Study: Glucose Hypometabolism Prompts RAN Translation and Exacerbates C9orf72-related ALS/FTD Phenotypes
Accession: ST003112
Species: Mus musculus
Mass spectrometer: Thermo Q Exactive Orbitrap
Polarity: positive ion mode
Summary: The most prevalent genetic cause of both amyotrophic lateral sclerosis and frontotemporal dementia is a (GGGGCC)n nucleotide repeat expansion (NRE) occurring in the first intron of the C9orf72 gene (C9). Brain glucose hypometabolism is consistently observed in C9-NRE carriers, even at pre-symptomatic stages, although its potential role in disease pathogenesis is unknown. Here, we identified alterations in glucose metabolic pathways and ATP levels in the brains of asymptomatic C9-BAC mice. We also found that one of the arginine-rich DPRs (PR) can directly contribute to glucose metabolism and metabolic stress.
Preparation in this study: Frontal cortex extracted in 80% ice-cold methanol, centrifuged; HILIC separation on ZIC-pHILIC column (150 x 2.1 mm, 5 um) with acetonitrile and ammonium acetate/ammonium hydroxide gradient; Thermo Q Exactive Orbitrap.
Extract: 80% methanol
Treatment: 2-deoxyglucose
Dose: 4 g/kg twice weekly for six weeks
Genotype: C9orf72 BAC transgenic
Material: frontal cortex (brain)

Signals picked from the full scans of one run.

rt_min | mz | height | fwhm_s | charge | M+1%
7.99 | 128.082 | 4.1e4 | 65 | - | -
8.01 | 112.087 | 2.7e5 | 65 | - | -
8.01 | 192.123 | 2.3e5 | 11 | - | -
8.01 | 137.071 | 2.2e5 | 23 | - | -
8.01 | 213.123 | 1.7e5 | 44 | 1 | 15
8.01 | 611.984 | 1.1e5 | 21 | - | -
8.01 | 917.473 | 8.9e4 | 17 | - | -
8.01 | 237.911 | 4.3e4 | 29 | - | -
8.03 | 152.070 | 4.3e5 | 11 | 1 | 10
8.03 | 215.138 | 2.5e5 | 13 | 1 | 9
8.03 | 625.848 | 2.4e5 | 18 | 2 | 55
8.03 | 103.086 | 1.2e5 | 44 | - | -
8.03 | 228.097 | 7.0e4 | 11 | - | -
8.03 | 135.003 | 6.4e4 | 15 | - | -
8.03 | 109.076 | 5.2e4 | 44 | - | -
8.03 | 619.353 | 4.0e4 | 14 | - | -
8.05 | 482.771 | 4.4e4 | 17 | - | -
8.07 | 242.113 | 4.2e4 | 13 | - | -
8.07 | 163.053 | 3.9e4 | 16 | - | -
8.09 | 217.118 | 2.8e5 | 12 | 1 | 7
8.09 | 200.175 | 1.8e5 | 13 | - | -
8.09 | 287.116 | 1.5e5 | 10 | - | -
8.09 | 664.854 | 1.2e5 | 12 | 2 | 60
8.09 | 464.766 | 9.0e4 | 15 | - | -
8.09 | 245.149 | 8.7e4 | 12 | - | -
8.09 | 188.054 | 7.9e4 | 17 | - | -
8.09 | 116.064 | 6.8e4 | 12 | - | -
8.09 | 249.071 | 6.3e4 | 13 | - | -
8.09 | 279.062 | 6.2e4 | 11 | - | -
8.09 | 611.288 | 6.0e4 | 10 | - | -
8.09 | 390.136 | 5.3e4 | 13 | - | -
8.09 | 132.076 | 5.2e4 | 21 | - | -
8.09 | 382.205 | 4.9e4 | 10 | - | -
8.09 | 156.102 | 4.6e4 | 15 | - | -
8.09 | 162.050 | 4.3e4 | 8 | - | -
8.09 | 95.068 | 4.3e4 | 18 | - | -
8.09 | 99.055 | 4.2e4 | 64 | - | -
8.09 | 532.287 | 3.9e4 | 10 | 3 | 91
8.11 | 116.065 | 1.7e5 | 12 | - | -
8.11 | 160.108 | 1.5e5 | 11 | - | -
8.11 | 590.316 | 1.0e5 | 13 | 2 | 39
8.11 | 371.239 | 6.7e4 | 13 | - | -
8.11 | 312.196 | 6.5e4 | 18 | - | -
8.11 | 465.017 | 6.2e4 | 22 | - | -
8.11 | 157.076 | 6.0e4 | 16 | - | -
8.11 | 142.086 | 5.4e4 | 81 | - | -
8.11 | 184.096 | 5.3e4 | 17 | - | -
8.11 | 176.164 | 5.0e4 | 13 | - | -
8.11 | 146.165 | 4.6e4 | 31 | - | -
8.11 | 248.081 | 4.4e4 | 13 | - | -
8.13 | 242.157 | 2.9e5 | 11 | - | -
8.13 | 113.071 | 1.7e5 | 23 | - | -
8.13 | 664.330 | 1.4e5 | 8 | 2 | 49
8.13 | 141.102 | 1.4e5 | 24 | - | -
8.13 | 139.018 | 1.2e5 | 61 | - | -
8.13 | 270.144 | 7.8e4 | 19 | - | -
8.13 | 221.016 | 7.6e4 | 10 | - | -
8.13 | 116.077 | 4.5e4 | 10 | - | -
8.13 | 116.063 | 4.3e4 | 8 | - | -
8.13 | 166.051 | 4.0e4 | 57 | - | -
8.15 | 203.138 | 3.8e5 | 11 | 1 | 12
8.15 | 267.133 | 3.1e5 | 10 | 1 | 14
8.15 | 271.053 | 1.9e5 | 12 | - | -
8.15 | 219.018 | 1.6e5 | 11 | - | -
8.15 | 139.086 | 1.1e5 | 15 | - | -
8.15 | 399.161 | 9.6e4 | 8 | - | -
8.15 | 302.207 | 8.3e4 | 12 | - | -
8.15 | 342.151 | 8.1e4 | 8 | - | -
8.15 | 327.157 | 8.1e4 | 7 | - | -
8.15 | 250.050 | 7.7e4 | 13 | - | -
8.15 | 455.918 | 6.9e4 | 10 | 3 | 63
8.15 | 245.160 | 6.9e4 | 7 | - | -
8.15 | 511.282 | 5.9e4 | 8 | - | -
8.15 | 231.133 | 4.9e4 | 66 | - | -
8.17 | 247.078 | 4.3e5 | 13 | - | -
8.17 | 157.097 | 4.0e5 | 12 | 1 | 12
8.17 | 70.065 | 3.8e5 | 10 | - | -
8.17 | 347.106 | 3.2e5 | 11 | 1 | 14
8.17 | 117.067 | 1.3e5 | 8 | - | -
8.17 | 182.084 | 8.7e4 | 23 | - | -
8.17 | 287.027 | 7.1e4 | 10 | - | -
8.17 | 194.048 | 5.9e4 | 7 | - | -
8.17 | 526.287 | 4.6e4 | 6 | - | -
8.17 | 226.091 | 4.2e4 | 24 | - | -
8.19 | 217.154 | 1.1e5 | 10 | - | -
8.19 | 277.136 | 8.7e4 | 12 | - | -
8.19 | 589.171 | 8.4e4 | 11 | - | -
8.19 | 315.091 | 7.4e4 | 10 | - | -
8.19 | 153.040 | 6.7e4 | 10 | - | -
8.19 | 568.982 | 5.3e4 | 10 | - | -
8.19 | 605.828 | 5.0e4 | 21 | - | -
8.19 | 264.151 | 4.6e4 | 19 | - | -
8.19 | 228.084 | 4.3e4 | 17 | - | -
8.19 | 448.274 | 4.3e4 | 12 | - | -
8.21 | 255.064 | 2.0e5 | 12 | - | -
8.21 | 104.116 | 1.7e5 | 18 | - | -
8.21 | 104.095 | 1.6e5 | 12 | - | -
8.21 | 423.092 | 8.8e4 | 13 | - | -
8.21 | 160.034 | 8.3e4 | 13 | - | -
8.21 | 277.046 | 6.5e4 | 16 | - | -
8.21 | 117.077 | 5.7e4 | 6 | - | -
8.21 | 285.095 | 4.6e4 | 14 | - | -
8.21 | 684.200 | 4.1e4 | 22 | - | -
8.21 | 170.081 | 4.0e4 | 10 | - | -
8.23 | 104.101 | 3.9e5 | 12 | - | -
8.23 | 147.117 | 2.2e5 | 39 | - | -
8.23 | 328.062 | 1.2e5 | 16 | - | -
8.23 | 567.188 | 4.8e4 | 8 | - | -
8.23 | 186.087 | 4.6e4 | 11 | - | -
8.25 | 165.050 | 3.5e5 | 161 | - | -
8.25 | 104.118 | 1.6e5 | 16 | - | -
8.25 | 159.027 | 1.1e5 | 10 | - | -
8.25 | 158.092 | 1.0e5 | 14 | - | -
8.25 | 329.128 | 5.1e4 | 12 | - | -
8.27 | 104.992 | 8.1e4 | 33 | - | -
8.27 | 135.055 | 3.9e4 | 73 | - | -
8.32 | 219.097 | 2.8e5 | 14 | 1 | 7
8.32 | 223.058 | 2.1e5 | 174 | - | -
8.32 | 139.017 | 1.9e5 | 22 | - | -
8.32 | 243.183 | 9.4e4 | 8 | - | -
8.32 | 179.994 | 5.6e4 | 8 | - | -
8.32 | 228.231 | 5.1e4 | 11 | - | -
8.32 | 107.114 | 4.3e4 | 17 | - | -
8.34 | 182.031 | 3.1e5 | 143 | - | -
8.34 | 104.072 | 2.1e5 | 6 | - | -
8.34 | 104.100 | 2.1e5 | 13 | - | -
8.34 | 206.077 | 1.7e5 | 138 | - | -
8.34 | 207.206 | 6.7e4 | 13 | - | -
8.36 | 241.079 | 1.6e5 | 15 | - | -
8.36 | 688.154 | 1.1e5 | 13 | - | -
8.36 | 104.222 | 7.6e4 | 12 | - | -
8.36 | 240.065 | 5.6e4 | 18 | - | -
8.36 | 266.158 | 5.3e4 | 17 | 1 | 30
8.36 | 106.107 | 5.2e4 | 19 | - | -
8.36 | 103.991 | 4.2e4 | 13 | - | -
8.36 | 106.045 | 4.2e4 | 15 | - | -
8.38 | 186.073 | 2.3e5 | 19 | - | -
8.38 | 274.091 | 5.7e4 | 7 | - | -
8.38 | 392.151 | 4.7e4 | 7 | - | -
8.40 | 180.044 | 1.4e5 | 24 | - | -
8.40 | 161.092 | 1.3e5 | 15 | - | -
8.40 | 332.076 | 1.1e5 | 11 | - | -
8.40 | 206.991 | 5.6e4 | 83 | - | -
8.40 | 167.048 | 5.1e4 | 56 | - | -
8.40 | 112.039 | 4.5e4 | 38 | - | -
8.40 | 292.102 | 4.5e4 | 12 | - | -
8.42 | 310.095 | 1.3e5 | 12 | - | -
8.42 | 165.095 | 9.5e4 | 16 | - | -
8.42 | 324.128 | 8.9e4 | 13 | - | -
8.42 | 536.163 | 7.9e4 | 53 | - | -
8.42 | 105.106 | 7.1e4 | 17 | - | -
8.42 | 265.155 | 5.2e4 | 7 | - | -
8.42 | 346.110 | 5.0e4 | 8 | - | -
8.42 | 215.040 | 5.0e4 | 8 | - | -
8.42 | 369.137 | 4.9e4 | 10 | - | -
8.44 | 190.143 | 2.2e5 | 13 | - | -
8.44 | 269.044 | 1.4e5 | 8 | - | -
8.44 | 100.112 | 1.2e5 | 21 | - | -
8.44 | 347.155 | 9.1e4 | 11 | - | -
8.44 | 310.070 | 7.7e4 | 10 | - | -
8.44 | 224.112 | 4.0e4 | 7 | - | -
8.46 | 191.102 | 2.8e5 | 16 | - | -
8.46 | 130.050 | 1.3e5 | 35 | - | -
8.46 | 175.022 | 9.3e4 | 8 | - | -
8.46 | 291.025 | 8.6e4 | 10 | - | -
8.46 | 250.050 | 8.3e4 | 10 | - | -
8.46 | 270.144 | 8.2e4 | 15 | - | -
8.46 | 359.102 | 7.0e4 | 12 | - | -
8.46 | 360.047 | 6.2e4 | 7 | - | -
8.46 | 325.037 | 6.1e4 | 7 | - | -
8.46 | 288.202 | 5.6e4 | 17 | - | -
8.46 | 280.138 | 4.4e4 | 6 | - | -
8.46 | 328.159 | 4.0e4 | 10 | - | -
8.46 | 338.065 | 4.0e4 | 5 | - | -
8.48 | 234.076 | 2.9e5 | 36 | - | -
8.48 | 371.150 | 1.8e5 | 8 | - | -
8.48 | 310.175 | 1.2e5 | 11 | - | -
8.48 | 174.013 | 1.1e5 | 11 | - | -
8.48 | 215.063 | 8.4e4 | 10 | - | -
8.48 | 197.004 | 6.2e4 | 12 | - | -
8.48 | 89.059 | 6.0e4 | 11 | - | -
8.48 | 244.078 | 5.8e4 | 11 | - | -
8.48 | 132.076 | 4.6e4 | 6 | - | -
8.48 | 263.052 | 4.3e4 | 5 | - | -
8.48 | 199.001 | 4.1e4 | 7 | - | -
8.50 | 162.104 | 4.9e5 | 10 | - | -
8.50 | 227.113 | 2.5e5 | 8 | - | -
8.50 | 141.065 | 1.7e5 | 12 | - | -
8.50 | 178.107 | 1.5e5 | 8 | - | -
8.50 | 213.123 | 1.1e5 | 12 | - | -
8.50 | 181.162 | 8.9e4 | 143 | - | -
8.50 | 369.212 | 5.1e4 | 10 | - | -
8.50 | 233.914 | 5.0e4 | 7 | - | -
8.50 | 217.106 | 4.1e4 | 7 | - | -
8.50 | 634.343 | 4.0e4 | 7 | - | -
8.52 | 104.071 | 5.3e5 | 12 | - | -
8.52 | 146.081 | 3.8e5 | 10 | - | -
8.52 | 189.123 | 2.3e5 | 10 | - | -
8.52 | 235.912 | 5.8e4 | 7 | - | -
8.52 | 190.107 | 5.2e4 | 15 | - | -
8.52 | 145.097 | 4.7e4 | 16 | - | -
8.52 | 211.096 | 4.4e4 | 7 | - | -
8.54 | 461.249 | 1.2e5 | 5 | 3 | 47
8.54 | 207.123 | 9.9e4 | 12 | - | -
8.54 | 204.122 | 6.8e4 | 11 | - | -
8.54 | 198.168 | 6.4e4 | 11 | - | -
8.54 | 158.012 | 5.9e4 | 38 | - | -
8.56 | 103.039 | 1.2e5 | 4 | - | -
8.56 | 207.159 | 1.2e5 | 94 | - | -
8.58 | 212.127 | 3.8e5 | 7 | - | -
8.58 | 184.094 | 1.7e5 | 7 | - | -
8.58 | 248.169 | 6.9e4 | 15 | - | -
8.60 | 143.118 | 5.9e4 | 32 | - | -
8.62 | 107.966 | 1.5e5 | 12 | - | -
8.62 | 101.071 | 8.2e4 | 151 | - | -
8.62 | 389.344 | 6.7e4 | 80 | - | -
8.64 | 245.180 | 2.5e5 | 5 | - | -
8.66 | 537.164 | 6.1e4 | 17 | - | -
8.66 | 228.232 | 5.7e4 | 56 | - | -
8.68 | 225.029 | 1.2e5 | 13 | - | -
8.68 | 182.025 | 5.8e4 | 25 | - | -
8.70 | 124.075 | 2.1e5 | 11 | - | -
8.70 | 97.076 | 6.7e4 | 55 | - | -
8.70 | 137.065 | 6.2e4 | 7 | - | -
8.72 | 189.086 | 3.8e5 | 16 | 1 | 11
8.72 | 104.096 | 2.1e5 | 16 | - | -
8.72 | 104.119 | 1.5e5 | 7 | - | -
8.72 | 104.123 | 9.2e4 | 11 | - | -
8.72 | 104.091 | 8.1e4 | 9 | - | -
8.72 | 184.002 | 4.6e4 | 5 | - | -
8.72 | 172.060 | 4.5e4 | 11 | - | -
8.74 | 140.001 | 3.2e5 | 166 | - | -
8.74 | 162.119 | 3.0e5 | 12 | - | -
8.74 | 211.068 | 2.2e5 | 18 | - | -
8.74 | 144.102 | 1.6e5 | 15 | - | -
8.74 | 758.219 | 1.0e5 | 56 | - | -
8.74 | 191.164 | 7.7e4 | 17 | - | -
8.74 | 346.031 | 5.8e4 | 12 | - | -
8.74 | 162.091 | 4.0e4 | 6 | - | -
8.76 | 217.154 | 1.7e5 | 11 | - | -
8.76 | 162.121 | 1.6e5 | 7 | - | -
8.76 | 223.107 | 1.4e5 | 11 | - | -
8.76 | 151.086 | 7.2e4 | 51 | - | -
8.76 | 280.048 | 7.0e4 | 14 | - | -
8.76 | 198.168 | 6.4e4 | 51 | - | -
8.76 | 208.039 | 4.3e4 | 14 | - | -
8.76 | 89.071 | 3.9e4 | 47 | - | -
8.78 | 147.117 | 2.4e5 | 10 | 1 | 17
8.78 | 226.044 | 1.7e5 | 11 | - | -
8.78 | 422.042 | 1.2e5 | 12 | - | -
8.78 | 150.112 | 1.1e5 | 14 | - | -
8.78 | 227.113 | 1.0e5 | 25 | - | -
8.78 | 104.078 | 7.7e4 | 21 | - | -
8.78 | 162.123 | 7.1e4 | 11 | - | -
8.78 | 167.012 | 6.0e4 | 12 | - | -
8.78 | 112.050 | 5.6e4 | 9 | - | -
8.78 | 164.070 | 5.5e4 | 12 | - | -
8.78 | 153.102 | 5.5e4 | 10 | - | -
8.78 | 321.075 | 5.3e4 | 12 | - | -
8.78 | 134.060 | 4.2e4 | 26 | - | -
8.80 | 147.044 | 1.3e5 | 11 | - | -
8.80 | 185.021 | 1.2e5 | 127 | - | -
8.80 | 129.102 | 9.5e4 | 56 | - | -
8.80 | 444.023 | 6.8e4 | 9 | - | -
8.80 | 302.030 | 6.1e4 | 11 | - | -
8.80 | 135.055 | 6.0e4 | 5 | - | -
8.80 | 651.343 | 5.4e4 | 12 | - | -
8.80 | 120.081 | 5.3e4 | 47 | - | -
8.80 | 149.059 | 4.7e4 | 44 | - | -
8.80 | 130.122 | 4.4e4 | 44 | - | -
8.80 | 229.079 | 4.3e4 | 14 | - | -
8.80 | 197.128 | 4.2e4 | 45 | - | -
8.80 | 162.125 | 4.1e4 | 5 | - | -
8.82 | 116.107 | 3.6e5 | 53 | - | -
8.82 | 100.112 | 3.6e5 | 9 | 1 | 9
8.82 | 123.044 | 1.9e5 | 15 | - | -
8.82 | 164.091 | 1.4e5 | 31 | - | -
8.82 | 119.049 | 1.2e5 | 10 | - | -
8.82 | 461.250 | 1.1e5 | 14 | 3 | 69
8.82 | 118.065 | 8.8e4 | 14 | - | -
8.82 | 157.097 | 8.3e4 | 48 | - | -
8.82 | 149.128 | 5.4e4 | 9 | - | -
8.82 | 250.050 | 4.8e4 | 15 | - | -
8.82 | 253.179 | 4.7e4 | 49 | - | -
8.82 | 201.086 | 4.3e4 | 30 | - | -
8.82 | 261.075 | 4.2e4 | 11 | - | -
8.82 | 172.133 | 4.1e4 | 44 | - | -
8.84 | 194.113 | 8.6e4 | 12 | - | -
8.84 | 244.094 | 7.7e4 | 11 | - | -
8.84 | 240.065 | 7.6e4 | 41 | - | -
8.84 | 343.057 | 6.9e4 | 16 | - | -
8.84 | 261.144 | 6.6e4 | 11 | - | -
8.84 | 127.123 | 5.9e4 | 37 | - | -
8.84 | 186.185 | 4.8e4 | 67 | - | -
8.84 | 333.168 | 4.4e4 | 14 | - | -
8.84 | 165.102 | 4.0e4 | 44 | - | -
8.86 | 144.065 | 2.7e5 | 12 | - | -
8.86 | 122.085 | 1.6e5 | 11 | - | -
8.86 | 122.085 | 1.1e5 | 12 | - | -
8.86 | 257.124 | 1.0e5 | 14 | - | -
8.86 | 146.165 | 7.9e4 | 28 | - | -
8.86 | 156.102 | 5.0e4 | 44 | - | -
8.86 | 142.086 | 4.9e4 | 44 | - | -
8.86 | 171.076 | 4.5e4 | 37 | - | -
8.86 | 150.091 | 4.3e4 | 26 | - | -
8.86 | 144.927 | 4.0e4 | 39 | - | -
8.86 | 260.043 | 3.9e4 | 24 | - | -
8.86 | 651.677 | 3.9e4 | 11 | - | -
8.88 | 200.022 | 4.1e5 | 126 | 1 | 7
8.88 | 304.174 | 9.6e4 | 14 | - | -
8.88 | 357.212 | 9.3e4 | 12 | - | -
8.88 | 204.995 | 8.0e4 | 30 | - | -
8.88 | 456.912 | 7.8e4 | 14 | 3 | 45
8.88 | 160.097 | 6.3e4 | 44 | - | -
8.88 | 651.008 | 5.9e4 | 14 | - | -
8.88 | 183.073 | 5.3e4 | 11 | - | -
8.88 | 124.112 | 4.4e4 | 48 | - | -
8.88 | 218.033 | 4.2e4 | 34 | - | -
8.90 | 204.123 | 3.0e5 | 5 | - | -
8.90 | 134.081 | 1.6e5 | 14 | - | -
8.90 | 122.077 | 1.6e5 | 9 | - | -
8.90 | 291.069 | 1.4e5 | 9 | - | -
8.90 | 143.081 | 1.4e5 | 12 | - | -
8.90 | 128.953 | 1.3e5 | 51 | - | -
8.90 | 123.078 | 8.7e4 | 13 | - | -
8.90 | 225.071 | 7.4e4 | 24 | - | -
8.90 | 122.071 | 5.6e4 | 13 | - | -
8.90 | 120.102 | 5.5e4 | 14 | - | -
8.90 | 167.048 | 5.4e4 | 30 | - | -
8.90 | 226.154 | 5.0e4 | 24 | - | -
8.90 | 111.091 | 4.4e4 | 40 | - | -
8.90 | 248.112 | 4.0e4 | 18 | - | -
8.93 | 173.092 | 3.6e5 | 14 | 1 | 11
8.93 | 222.004 | 3.4e5 | 109 | 1 | 12
8.93 | 262.981 | 1.2e5 | 29 | - | -
8.93 | 122.077 | 1.1e5 | 6 | - | -
8.93 | 122.060 | 8.7e4 | 28 | - | -
8.93 | 138.091 | 8.4e4 | 33 | - | -
8.93 | 123.091 | 6.9e4 | 44 | - | -
8.93 | 141.102 | 6.7e4 | 30 | - | -
8.93 | 224.064 | 5.6e4 | 10 | - | -
8.93 | 244.057 | 4.8e4 | 14 | - | -
8.93 | 202.082 | 4.5e4 | 8 | - | -
8.93 | 162.008 | 4.5e4 | 39 | - | -
8.93 | 131.118 | 4.3e4 | 45 | - | -
8.95 | 456.578 | 1.1e5 | 14 | - | -
8.95 | 185.064 | 6.7e4 | 11 | - | -
8.95 | 112.039 | 6.4e4 | 13 | - | -
8.95 | 153.066 | 4.9e4 | 42 | - | -
8.95 | 107.049 | 4.8e4 | 19 | - | -
8.95 | 562.629 | 4.3e4 | 15 | - | -
8.97 | 247.166 | 4.2e5 | 60 | - | -
8.97 | 180.101 | 8.9e4 | 30 | - | -
8.97 | 314.181 | 7.1e4 | 16 | - | -
8.97 | 179.994 | 5.8e4 | 23 | - | -
8.99 | 187.036 | 4.0e5 | 10 | - | -
8.99 | 100.075 | 2.1e5 | 51 | - | -
8.99 | 154.026 | 4.5e4 | 9 | - | -
8.99 | 87.044 | 4.4e4 | 18 | - | -
9.01 | 224.112 | 3.0e5 | 16 | 1 | 8
9.01 | 229.154 | 1.3e5 | 15 | - | -
9.01 | 113.000 | 1.0e5 | 10 | - | -
9.01 | 497.132 | 9.3e4 | 18 | - | -
9.01 | 121.039 | 7.3e4 | 11 | - | -
9.01 | 209.018 | 6.4e4 | 10 | - | -
9.01 | 231.000 | 6.0e4 | 10 | - | -
9.01 | 185.114 | 6.0e4 | 42 | - | -
9.01 | 352.123 | 5.7e4 | 11 | - | -
9.01 | 514.159 | 4.2e4 | 14 | - | -
9.03 | 182.092 | 8.0e4 | 15 | - | -
9.03 | 167.081 | 6.8e4 | 46 | - | -
9.03 | 184.071 | 6.8e4 | 11 | - | -
9.03 | 121.065 | 5.6e4 | 26 | - | -
9.03 | 118.090 | 4.6e4 | 10 | - | -
9.05 | 112.075 | 9.8e4 | 49 | - | -
9.05 | 173.078 | 7.4e4 | 37 | - | -
9.05 | 289.088 | 6.6e4 | 11 | - | -
9.07 | 197.089 | 2.1e5 | 13 | - | -
9.07 | 125.107 | 4.3e4 | 45 | - | -
9.07 | 226.047 | 4.2e4 | 33 | - | -
9.07 | 281.112 | 3.9e4 | 24 | - | -
9.09 | 277.089 | 1.9e5 | 11 | - | -
9.09 | 177.087 | 1.6e5 | 13 | - | -
9.09 | 213.123 | 7.9e4 | 31 | - | -
9.09 | 294.144 | 6.7e4 | 11 | - | -
9.09 | 169.097 | 4.7e4 | 37 | - | -
9.09 | 260.123 | 4.0e4 | 20 | - | -
9.12 | 176.128 | 4.8e5 | 13 | 1 | 9
9.12 | 103.086 | 1.3e5 | 43 | - | -
9.12 | 154.050 | 9.2e4 | 10 | - | -
9.12 | 406.131 | 8.3e4 | 15 | - | -
9.12 | 177.142 | 6.6e4 | 24 | - | -
9.14 | 124.087 | 5.1e5 | 40 | 1 | 7
9.14 | 90.091 | 2.9e5 | 37 | - | -
9.14 | 218.113 | 1.9e5 | 15 | - | -
9.14 | 117.102 | 1.7e5 | 27 | - | -
9.14 | 205.068 | 1.6e5 | 11 | - | -
9.14 | 274.186 | 6.8e4 | 13 | - | -
9.14 | 340.197 | 6.0e4 | 13 | - | -
9.14 | 145.097 | 4.5e4 | 39 | - | -
